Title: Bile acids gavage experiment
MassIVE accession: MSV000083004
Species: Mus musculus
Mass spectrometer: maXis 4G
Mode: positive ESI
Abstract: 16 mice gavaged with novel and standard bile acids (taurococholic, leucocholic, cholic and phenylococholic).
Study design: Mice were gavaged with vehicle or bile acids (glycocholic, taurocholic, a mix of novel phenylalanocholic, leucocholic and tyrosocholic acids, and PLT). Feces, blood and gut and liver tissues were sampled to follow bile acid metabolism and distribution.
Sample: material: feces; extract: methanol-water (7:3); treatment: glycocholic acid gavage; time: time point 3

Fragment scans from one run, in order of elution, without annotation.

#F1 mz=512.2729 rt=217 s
Peak m/z: 116.0729 120.0837 139.0898 144.0842 147.0429 149.0613 162.0581 169.1339 183.1496 184.0720 185.0938 193.1012 206.1183 213.1222 225.1568 229.1517 277.1849 294.2144
Abundance: 365 237 134 126 117 117 153 124 138 294 129 115 999 129 154 218 180 236

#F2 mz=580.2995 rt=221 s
Peak m/z: 86.1007 102.0592 110.0752 116.0769 120.0831 176.0969 212.1008 213.1230 244.1217 253.1534 263.1393 264.1446 289.1781 290.1750 317.1711 318.1689 353.1488 464.2406
Abundance: 167 170 142 197 208 547 127 126 144 209 999 200 709 261 434 126 126 303

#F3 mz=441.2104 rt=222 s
Peak m/z: 98.0625 116.0695 147.0477 157.1088 204.1009 205.1330 206.1185 220.1338 223.0764 225.0892 226.0897 237.0865 268.1085 276.2048 277.1870 285.1128 293.2093 441.2088
Abundance: 179 90 140 286 147 160 999 125 107 718 209 94 114 110 92 223 95 395

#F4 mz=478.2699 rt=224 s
Peak m/z: 116.0743 120.0851 187.1454 188.1487 215.1396 263.1382
Abundance: 219 329 999 155 178 159

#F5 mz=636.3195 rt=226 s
Peak m/z: 263.1379 279.1319 293.1483 295.1641 313.1749 323.1588 331.1825 341.1699 359.1797 377.1898 440.2145 470.2237 488.2404 506.2474 555.2773 585.2881 586.2944 621.3101
Abundance: 999 120 186 159 132 510 139 225 205 171 289 332 154 180 299 466 128 402

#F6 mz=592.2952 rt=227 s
Peak m/z: 86.1010 116.0754 120.0862 171.0774 199.0759 217.0809 221.1306 229.1574 249.1244 251.1383 263.1393 269.1484 279.1363 283.1555 284.1641 302.1727 312.1526 330.1628
Abundance: 324 414 413 140 178 222 224 129 205 243 999 333 142 130 145 146 420 164

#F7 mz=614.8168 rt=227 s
Peak m/z: 86.1019 123.0439 177.0543 200.1012 228.1359 229.1559 235.1061 244.1283 245.1302 249.1207 251.1489 261.1584 263.1419 349.1491 357.2108 502.3116 563.3416 612.2399
Abundance: 74 62 106 139 65 85 133 999 125 84 68 140 82 68 89 65 88 64

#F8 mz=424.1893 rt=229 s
Peak m/z: 120.0789 124.0771 125.0727 136.0800 146.0611 158.0687 180.1010 181.1045 195.1492 212.0651 216.0609 250.1501 254.0798 299.1075
Abundance: 59 186 50 60 42 40 999 169 43 44 45 48 51 44

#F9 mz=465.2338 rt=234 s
Peak m/z: 110.0751 116.0736 120.0845 124.0803 130.0691 136.0791 137.0625 149.0968 156.0758 168.0717 177.0518 179.0943 233.0954 244.0923 250.1445 254.0731 322.1432 465.2347
Abundance: 64 48 105 33 43 55 55 38 32 36 66 34 31 47 36 51 40 999

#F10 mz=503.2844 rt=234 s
Peak m/z: 100.0817 112.1143 116.0739 120.0845 169.1359 197.1264 206.1171 213.1599 214.1622 241.1550 263.1388 264.1454
Abundance: 43 102 158 267 260 54 52 999 156 244 175 41

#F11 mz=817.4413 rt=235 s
Peak m/z: 129.1067 212.1051 229.1485 263.1367 295.1426 313.1467 371.1609 372.1648 390.2108 392.2203 408.2244 426.2342 467.2138 468.2157 469.2180 572.2685 589.2921 590.3062
Abundance: 50 129 64 147 102 53 165 46 55 69 130 127 999 250 44 48 88 67

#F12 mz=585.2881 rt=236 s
Peak m/z: 116.0745 120.0852 122.0643 138.0581 166.0517 167.0557 295.1649 541.2661 585.2899
Abundance: 44 100 54 138 999 111 236 72 161

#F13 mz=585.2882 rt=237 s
Peak m/z: 120.0841 122.0629 123.0651 129.1055 138.0571 166.0515 167.0543 251.1349 277.1573 295.1658 296.1638 323.1587 527.2505 541.2719 585.2905
Abundance: 177 128 40 50 198 999 103 69 88 202 45 65 44 97 244

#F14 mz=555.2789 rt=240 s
Peak m/z: 86.1024 116.0760 120.0799 136.0421 136.0788 137.0448 137.0637 148.0051 180.1018 181.1057 191.0668 215.1412 221.1255 243.1150 265.1510 511.2507 553.3136 555.2780
Abundance: 53 87 51 999 60 88 60 62 73 64 59 56 139 61 287 179 57 223

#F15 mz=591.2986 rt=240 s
Peak m/z: 86.1027 116.0729 120.0840 142.0870 160.1002 188.0925 189.0975 211.1453 215.1008 244.1387 255.1642 263.1391 264.1425 283.1682 299.1914 301.1777 302.1704 329.1697
Abundance: 224 243 271 88 100 999 125 85 153 120 89 315 89 99 89 823 86 333

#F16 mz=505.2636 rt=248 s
Peak m/z: 86.1046 112.1175 116.0734 119.0912 120.0838 121.0871 126.1314 169.1365 175.1185 213.1608 214.1631 215.1394 228.0492 241.1531 263.1376 264.1429 303.0384 503.2836
Abundance: 104 118 380 122 999 101 149 264 88 915 196 78 79 276 267 143 76 82

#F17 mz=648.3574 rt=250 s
Peak m/z: 120.0840 229.1533 261.1583 263.1386 264.1220 279.1300 282.1309 311.1751 339.1683 341.1839 359.1962 369.1807 377.2101 387.1894 405.1964 452.2505 482.2641 500.2722
Abundance: 426 872 458 281 730 347 428 836 791 999 858 618 549 618 420 519 603 289

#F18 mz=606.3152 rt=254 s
Peak m/z: 206.1176 207.1193 222.1132 236.1275 277.1908 278.1927 293.1828 440.2512 441.2526 442.2613 458.2626 459.2656
Abundance: 999 125 47 53 553 97 58 473 181 72 404 100

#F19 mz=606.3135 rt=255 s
Peak m/z: 107.0548 186.1245 206.1178 207.1199 222.1112 234.1122 263.1413 277.1901 278.1935 293.1813 295.1652 314.1668 440.2509 441.2414 442.2650 458.2666 459.2633 606.3194
Abundance: 76 72 999 170 91 200 90 611 218 93 132 77 546 186 132 448 164 86

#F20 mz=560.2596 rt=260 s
Peak m/z: 116.0722 120.0873 136.0791 140.0723 158.0826 171.0779 178.0618 187.1472 192.0985 210.1213 244.1260 263.1367 271.1613 299.2070 305.1884 554.2578 558.2429 560.2632
Abundance: 107 168 96 127 97 85 84 158 160 87 112 108 92 105 152 109 112 999

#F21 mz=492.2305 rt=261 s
Peak m/z: 85.0333 116.0356 116.0737 120.0842 121.0848 133.0904 137.1069 142.0759 158.1020 184.0834 202.0859 203.1434 233.1693 261.0473 264.1429 270.0797 377.1286 473.1874
Abundance: 134 61 383 999 87 77 64 61 67 59 170 77 68 61 67 80 59 71

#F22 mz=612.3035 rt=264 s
Peak m/z: 86.0976 116.0729 120.0848 130.0852 159.0833 180.1084 210.0767 212.1427 263.1409 323.1590 324.1598 351.1649 358.1135 499.2460 579.2383 610.2856 610.3625 612.3040
Abundance: 34 47 47 30 31 35 199 29 70 103 29 31 33 41 32 45 44 999

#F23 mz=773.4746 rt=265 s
Peak m/z: 147.0783 173.1297 201.1255 260.1604 296.1934 314.2101 365.2097 383.2260 401.2283 402.2421 427.2962 478.2966 486.3199 496.3141 497.3104 514.3190 609.3986 627.4116
Abundance: 358 370 999 463 432 476 214 722 315 150 208 214 153 530 256 295 152 155

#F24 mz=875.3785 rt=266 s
Peak m/z: 180.1160 226.1113 229.1516 235.1283 244.1306 261.1596 267.1656 291.1323 303.2031 367.1106 374.2539 397.1346 435.1767 472.1328 489.3127 528.1988 597.3640 875.3869
Abundance: 23 29 37 23 50 72 28 32 30 30 54 25 33 30 36 25 24 999

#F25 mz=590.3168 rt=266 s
Peak m/z: 343.1650 344.1729 345.1766 468.2504 469.2567
Abundance: 698 999 79 204 128

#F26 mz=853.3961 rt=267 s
Peak m/z: 147.1167 177.0612 261.1646 263.1375 267.1742 323.0963 374.2480 422.1593 439.1928 463.1934 493.2088 511.2850 587.2419 588.2462 589.2584 617.2545 618.2636 619.2498
Abundance: 129 128 131 138 207 999 272 197 413 145 134 184 782 194 202 583 343 141

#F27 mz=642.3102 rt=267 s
Peak m/z: 120.0868 147.0767 177.0582 181.0519 187.1132 187.1409 197.1309 211.1366 227.1786 244.1331 261.1550 303.1673 307.1392 349.1487 354.1061 356.2460 432.2357 642.3107
Abundance: 137 101 120 80 89 182 109 108 181 105 87 119 92 133 83 95 87 999

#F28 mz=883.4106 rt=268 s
Peak m/z: 250.1391 261.1608 267.1715 315.1285 323.0916 324.0913 422.1598 423.1621 439.1877 440.1892 493.1956 589.2560 615.2316 616.2321 617.2506 618.2498 619.2489 883.4111
Abundance: 78 80 66 102 525 78 69 54 355 99 107 221 61 54 999 368 68 98

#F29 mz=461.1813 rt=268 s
Peak m/z: 116.0759 120.0852 121.0848 170.1187 171.1263 198.1151 199.1180 228.0508 233.1476 261.1411 263.1428 264.1346 264.1517 343.1618 387.0608 442.2300 459.2763 461.1825
Abundance: 410 999 135 374 68 291 67 84 84 52 324 72 66 56 73 50 91 139

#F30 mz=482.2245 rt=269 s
Peak m/z: 110.0740 116.0770 156.0769 188.0705 189.0729 192.0996 198.0515 238.1029 239.1035 301.1510 302.1501 339.1679 385.1696 386.1740 387.1851 398.2014 399.2004 482.2227
Abundance: 241 105 178 397 135 224 146 693 128 622 99 345 999 157 112 912 168 884
